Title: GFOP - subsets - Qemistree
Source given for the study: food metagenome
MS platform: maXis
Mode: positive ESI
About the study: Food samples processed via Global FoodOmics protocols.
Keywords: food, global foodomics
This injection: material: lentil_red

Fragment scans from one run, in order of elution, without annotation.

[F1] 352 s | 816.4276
110.072 (232), 146.062 (109), 156.078 (999), 157.076 (101), 224.201 (89), 319.143 (167), 361.074 (99), 397.250 (176), 420.188 (691), 421.192 (99), 537.245 (118), 565.239 (593), 566.246 (268), 816.429 (871)

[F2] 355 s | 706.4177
129.103 (100), 146.061 (282), 224.202 (130), 245.130 (70), 274.155 (95), 290.151 (87), 310.177 (480), 311.181 (88), 336.156 (197), 397.250 (165), 410.209 (73), 455.229 (385), 456.232 (106), 706.417 (999)

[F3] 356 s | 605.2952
118.065 (87), 146.061 (999), 147.063 (93), 193.099 (56), 194.157 (175), 203.083 (210), 222.149 (83), 236.111 (114), 239.103 (66), 265.087 (97), 282.112 (183), 327.134 (81), 339.133 (111), 384.156 (98)

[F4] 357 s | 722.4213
146.060 (66), 212.201 (36), 321.155 (34), 438.217 (49), 449.184 (33), 466.204 (65), 467.213 (45), 722.424 (999)

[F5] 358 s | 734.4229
146.061 (34), 224.201 (24), 252.196 (13), 285.136 (16), 305.112 (10), 321.156 (19), 438.215 (26), 439.219 (8), 449.180 (19), 466.210 (98), 467.212 (30), 483.233 (10), 732.406 (39), 734.423 (999)

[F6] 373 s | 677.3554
118.065 (87), 120.082 (85), 146.061 (999), 147.064 (140), 182.083 (98), 219.115 (116), 222.187 (292), 247.109 (586), 248.111 (108), 250.180 (131), 282.115 (252), 283.129 (165), 428.184 (344), 429.183 (84)

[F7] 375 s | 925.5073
127.039 (120), 141.019 (157), 145.050 (322), 159.029 (65), 163.061 (82), 203.181 (69), 217.197 (89), 365.321 (55), 405.353 (229), 406.356 (79), 423.363 (999), 424.366 (323), 567.406 (85), 599.395 (67)

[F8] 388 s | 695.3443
120.081 (811), 146.060 (999), 194.156 (235), 222.150 (231), 265.135 (238), 282.113 (288), 293.129 (652), 309.124 (261), 329.151 (202), 355.131 (131), 367.202 (128), 417.179 (166), 429.182 (169), 474.203 (366)

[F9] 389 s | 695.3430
120.081 (646), 146.061 (999), 194.156 (184), 222.151 (215), 265.134 (170), 282.115 (270), 293.129 (532), 299.138 (138), 309.122 (240), 329.150 (201), 417.180 (149), 428.183 (144), 429.182 (152), 474.202 (296)

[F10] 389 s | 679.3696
146.061 (999), 182.083 (115), 219.114 (179), 224.202 (265), 247.109 (590), 252.196 (113), 263.101 (100), 282.112 (235), 283.128 (213), 309.110 (96), 383.164 (92), 400.188 (86), 428.183 (448), 429.183 (119)

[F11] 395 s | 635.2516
455.186 (151), 455.691 (83), 456.185 (31), 473.081 (33), 473.198 (999), 474.200 (224), 475.208 (51), 635.250 (109)

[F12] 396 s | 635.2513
313.278 (85), 455.185 (124), 473.196 (999), 474.198 (210), 475.206 (53), 635.251 (146)

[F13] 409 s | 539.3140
86.097 (31), 104.108 (333), 146.983 (156), 184.075 (34), 337.275 (136), 473.199 (58), 483.248 (999), 484.252 (169), 502.329 (69), 539.312 (55)

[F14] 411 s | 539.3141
86.098 (37), 104.108 (279), 146.981 (153), 337.273 (121), 473.201 (37), 483.249 (999), 484.253 (158), 502.324 (34), 537.304 (123)

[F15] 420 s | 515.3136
86.097 (34), 104.108 (335), 146.982 (170), 184.075 (60), 313.275 (207), 314.276 (31), 459.249 (999), 460.253 (146), 478.330 (61), 485.779 (31), 515.309 (35)

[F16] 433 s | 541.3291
104.108 (295), 146.983 (145), 339.289 (151), 485.263 (999), 486.268 (123), 504.346 (49), 539.321 (33), 541.323 (32)

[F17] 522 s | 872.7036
184.074 (999), 185.078 (75), 335.261 (30), 593.458 (105), 611.464 (187), 612.470 (70), 615.523 (50), 872.710 (141)

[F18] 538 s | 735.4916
121.103 (88), 148.998 (999), 261.221 (71), 465.241 (104), 587.505 (290), 588.504 (117), 589.516 (66), 595.480 (48), 609.484 (681), 610.487 (328), 611.510 (56), 613.516 (181), 614.531 (54), 735.492 (771)

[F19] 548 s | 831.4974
184.074 (795), 241.198 (73), 259.207 (141), 313.276 (242), 314.282 (70), 315.236 (167), 316.238 (39), 333.247 (49), 571.471 (999), 572.475 (378), 573.485 (135), 574.486 (81), 694.492 (50), 829.056 (56)

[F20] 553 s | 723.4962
148.999 (999), 183.044 (140), 261.221 (144), 573.490 (184), 575.506 (200), 595.472 (636), 596.475 (260), 597.487 (524), 598.491 (274), 599.503 (539), 600.498 (205), 601.516 (231), 721.477 (409), 723.491 (509)

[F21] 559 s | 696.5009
135.117 (96), 137.130 (72), 148.997 (131), 155.013 (80), 261.224 (133), 313.273 (138), 571.472 (113), 573.489 (907), 574.494 (244), 575.505 (658), 597.486 (83), 599.508 (82), 601.510 (72), 696.500 (999)

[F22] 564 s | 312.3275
88.077 (125), 312.327 (999)

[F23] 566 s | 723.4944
148.998 (999), 183.039 (97), 467.253 (102), 575.506 (297), 576.507 (144), 595.472 (314), 596.474 (100), 597.486 (641), 598.490 (324), 599.500 (297), 600.504 (79), 601.518 (224), 721.472 (218), 723.492 (674)

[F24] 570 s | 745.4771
148.999 (363), 184.074 (82), 301.213 (72), 465.238 (130), 467.246 (89), 575.499 (200), 599.505 (102), 601.520 (190), 602.526 (71), 619.469 (83), 621.483 (115), 623.503 (97), 743.462 (238), 745.476 (999)

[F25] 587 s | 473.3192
249.069 (269), 250.070 (37), 305.131 (617), 306.136 (103), 361.192 (999), 362.199 (255), 417.255 (208), 418.262 (85), 471.366 (32), 473.318 (44)

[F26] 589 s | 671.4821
261.222 (21), 262.231 (15), 313.278 (22), 317.215 (17), 319.225 (17), 335.222 (49), 391.249 (22), 549.486 (45), 573.487 (155), 574.497 (51), 575.501 (45), 576.504 (22), 669.468 (186), 671.486 (999)

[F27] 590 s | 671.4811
121.100 (42), 239.239 (37), 261.224 (72), 313.278 (60), 317.207 (65), 335.218 (39), 373.240 (36), 375.259 (37), 549.483 (60), 573.488 (217), 574.493 (82), 575.502 (69), 669.469 (999), 671.486 (825)

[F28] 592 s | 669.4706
95.086 (23), 239.239 (16), 261.225 (33), 313.278 (18), 317.210 (54), 317.248 (23), 319.223 (23), 373.239 (32), 375.250 (30), 573.488 (135), 574.490 (50), 575.492 (17), 622.034 (45), 669.470 (999)

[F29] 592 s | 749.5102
148.999 (999), 184.074 (115), 467.254 (117), 575.507 (239), 576.504 (107), 601.520 (233), 602.517 (143), 621.483 (165), 623.500 (522), 624.503 (208), 625.510 (129), 746.481 (410), 747.488 (265), 749.508 (740)

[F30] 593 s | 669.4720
155.013 (21), 261.222 (50), 313.273 (31), 314.279 (19), 317.201 (31), 317.246 (20), 319.225 (32), 373.238 (28), 375.247 (40), 573.487 (162), 574.488 (60), 575.490 (26), 622.026 (33), 669.471 (999)

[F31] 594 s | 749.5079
148.999 (999), 167.008 (95), 184.074 (108), 467.256 (131), 575.498 (231), 576.509 (86), 601.520 (352), 602.526 (127), 621.480 (214), 623.500 (711), 624.507 (364), 746.478 (498), 747.486 (336), 749.508 (952)

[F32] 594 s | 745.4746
148.998 (655), 465.240 (114), 467.249 (83), 575.504 (217), 576.505 (83), 599.500 (92), 601.519 (440), 602.524 (155), 619.469 (122), 621.481 (174), 623.500 (273), 624.508 (92), 743.461 (156), 745.474 (999)

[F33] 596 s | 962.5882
337.271 (11), 339.280 (13), 617.453 (14), 681.348 (48), 682.346 (19), 683.362 (60), 684.364 (35), 799.536 (22), 800.520 (25), 962.590 (999)

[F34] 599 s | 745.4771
148.998 (728), 465.235 (125), 467.255 (130), 575.504 (187), 597.490 (120), 599.503 (110), 601.520 (366), 602.522 (119), 619.466 (232), 620.476 (129), 621.486 (107), 623.499 (281), 743.462 (144), 745.475 (999)

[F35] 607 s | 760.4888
120.967 (346), 145.998 (71), 164.009 (999), 575.504 (420), 576.506 (150), 597.486 (529), 598.491 (212), 599.497 (64), 619.470 (897), 620.474 (388), 621.477 (83), 717.445 (485), 718.450 (250), 760.488 (871)

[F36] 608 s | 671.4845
317.216 (21), 319.223 (28), 321.243 (18), 335.224 (34), 339.287 (15), 355.286 (13), 373.233 (19), 375.249 (25), 376.257 (11), 377.275 (13), 549.487 (14), 573.488 (36), 669.483 (17), 671.486 (999)

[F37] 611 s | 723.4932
148.998 (999), 167.008 (74), 337.275 (53), 443.253 (54), 467.253 (101), 575.503 (312), 576.506 (149), 595.472 (76), 597.487 (811), 598.490 (373), 599.499 (118), 601.519 (181), 721.477 (118), 723.492 (753)

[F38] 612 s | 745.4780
148.998 (937), 465.238 (101), 467.255 (121), 575.509 (132), 597.487 (186), 598.488 (113), 599.501 (96), 601.516 (258), 602.520 (109), 619.470 (445), 620.474 (210), 621.484 (123), 623.501 (234), 745.477 (999)

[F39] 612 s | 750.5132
148.998 (999), 167.010 (99), 467.252 (97), 576.499 (64), 601.520 (276), 602.524 (116), 621.483 (137), 622.489 (91), 623.502 (640), 624.505 (224), 625.510 (62), 747.489 (310), 748.493 (98), 750.513 (316)

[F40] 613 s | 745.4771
148.998 (998), 467.254 (112), 575.503 (107), 597.488 (223), 598.490 (79), 599.505 (96), 601.517 (289), 602.520 (100), 619.471 (427), 620.474 (211), 621.483 (143), 623.502 (245), 743.456 (88), 745.475 (999)

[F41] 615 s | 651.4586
317.208 (91), 318.211 (8), 335.258 (22), 336.262 (9), 357.249 (7), 373.234 (29), 374.239 (16), 651.458 (999)

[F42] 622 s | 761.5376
120.965 (50), 149.000 (63), 164.010 (69), 183.044 (84), 184.075 (148), 239.239 (60), 313.271 (48), 573.488 (160), 574.491 (59), 575.503 (999), 576.506 (453), 577.512 (121), 619.472 (93), 717.445 (47)

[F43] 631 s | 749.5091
148.998 (999), 167.008 (91), 467.253 (100), 575.505 (235), 576.508 (85), 601.519 (212), 602.524 (139), 620.470 (130), 621.481 (132), 623.501 (547), 624.506 (245), 746.484 (419), 747.487 (221), 749.508 (843)

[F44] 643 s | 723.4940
148.998 (999), 167.009 (54), 263.238 (46), 443.254 (54), 467.253 (108), 575.503 (310), 576.508 (142), 595.470 (67), 597.485 (656), 598.490 (286), 599.495 (84), 601.519 (153), 721.477 (87), 723.492 (844)

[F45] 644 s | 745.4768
148.998 (706), 301.213 (74), 467.252 (132), 575.505 (156), 597.490 (67), 599.502 (73), 601.518 (350), 602.515 (100), 619.469 (191), 620.472 (85), 621.478 (96), 623.500 (306), 743.459 (102), 745.475 (999)

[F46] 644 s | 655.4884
321.240 (12), 655.491 (999)

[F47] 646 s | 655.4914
319.225 (11), 321.242 (14), 375.253 (7), 655.490 (999)

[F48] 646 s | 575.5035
81.072 (136), 95.085 (155), 97.102 (71), 109.101 (176), 121.101 (93), 123.116 (88), 133.103 (61), 149.134 (73), 161.134 (62), 239.238 (97), 263.236 (140), 573.446 (79), 573.496 (88), 575.502 (999)

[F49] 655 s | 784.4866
167.982 (32), 184.072 (29), 185.989 (42), 195.006 (45), 325.213 (86), 337.167 (47), 439.229 (93), 440.221 (26), 504.246 (79), 597.487 (38), 599.504 (89), 601.519 (77), 602.521 (36), 784.486 (999)

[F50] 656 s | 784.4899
167.980 (66), 195.004 (39), 313.275 (40), 325.211 (66), 337.166 (38), 337.276 (43), 439.220 (72), 504.244 (84), 575.503 (36), 599.502 (54), 600.514 (32), 601.520 (67), 602.515 (40), 784.485 (999)

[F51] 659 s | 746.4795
148.997 (999), 465.231 (147), 467.254 (148), 489.237 (106), 575.502 (202), 599.504 (117), 600.504 (216), 601.514 (843), 602.514 (811), 619.468 (182), 623.503 (607), 624.505 (186), 743.461 (157), 746.479 (641)

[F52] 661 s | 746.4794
148.998 (999), 465.235 (116), 467.254 (182), 575.502 (155), 599.513 (120), 600.507 (165), 601.518 (631), 602.516 (574), 619.470 (132), 621.482 (122), 623.499 (463), 624.511 (117), 743.454 (160), 746.478 (640)

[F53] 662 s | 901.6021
164.007 (54), 184.075 (591), 286.993 (33), 475.284 (48), 533.325 (37), 649.419 (40), 707.459 (33), 736.497 (140), 737.481 (50), 784.497 (71), 898.732 (80), 899.624 (50), 899.725 (44), 901.595 (999)

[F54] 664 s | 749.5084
148.998 (999), 167.010 (90), 467.251 (128), 575.507 (129), 601.520 (263), 602.518 (118), 621.486 (93), 623.503 (604), 624.502 (248), 625.506 (66), 745.476 (70), 746.479 (665), 747.485 (269), 749.507 (770)

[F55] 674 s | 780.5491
184.074 (999), 185.076 (50), 337.169 (36), 439.222 (36), 777.534 (32), 780.553 (116)

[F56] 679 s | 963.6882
307.265 (14), 333.204 (28), 335.224 (37), 651.458 (22), 667.457 (74), 668.457 (20), 669.468 (21), 959.639 (51), 960.139 (108), 960.654 (49), 961.152 (34), 961.672 (37), 963.691 (999)

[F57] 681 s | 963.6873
333.207 (34), 651.500 (20), 667.459 (30), 784.498 (20), 895.681 (24), 959.641 (117), 960.144 (244), 960.643 (185), 961.151 (97), 961.658 (47), 961.737 (19), 962.140 (21), 963.689 (999)

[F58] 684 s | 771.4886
149.000 (25), 170.977 (40), 184.069 (37), 325.214 (43), 327.232 (66), 467.245 (51), 489.237 (83), 491.248 (36), 511.375 (52), 540.413 (46), 601.514 (31), 768.459 (67), 769.470 (141), 771.489 (999)

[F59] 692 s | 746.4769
148.997 (999), 301.213 (222), 325.211 (117), 465.232 (114), 467.255 (256), 489.236 (151), 575.498 (125), 601.521 (513), 602.517 (252), 623.501 (774), 624.499 (214), 743.454 (153), 744.469 (115), 746.480 (940)

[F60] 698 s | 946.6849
184.075 (17), 317.210 (19), 319.225 (12), 635.460 (14), 649.442 (66), 650.452 (23), 651.459 (127), 652.461 (37), 653.467 (22), 667.448 (13), 802.532 (12), 943.667 (18), 943.721 (27), 946.681 (999)
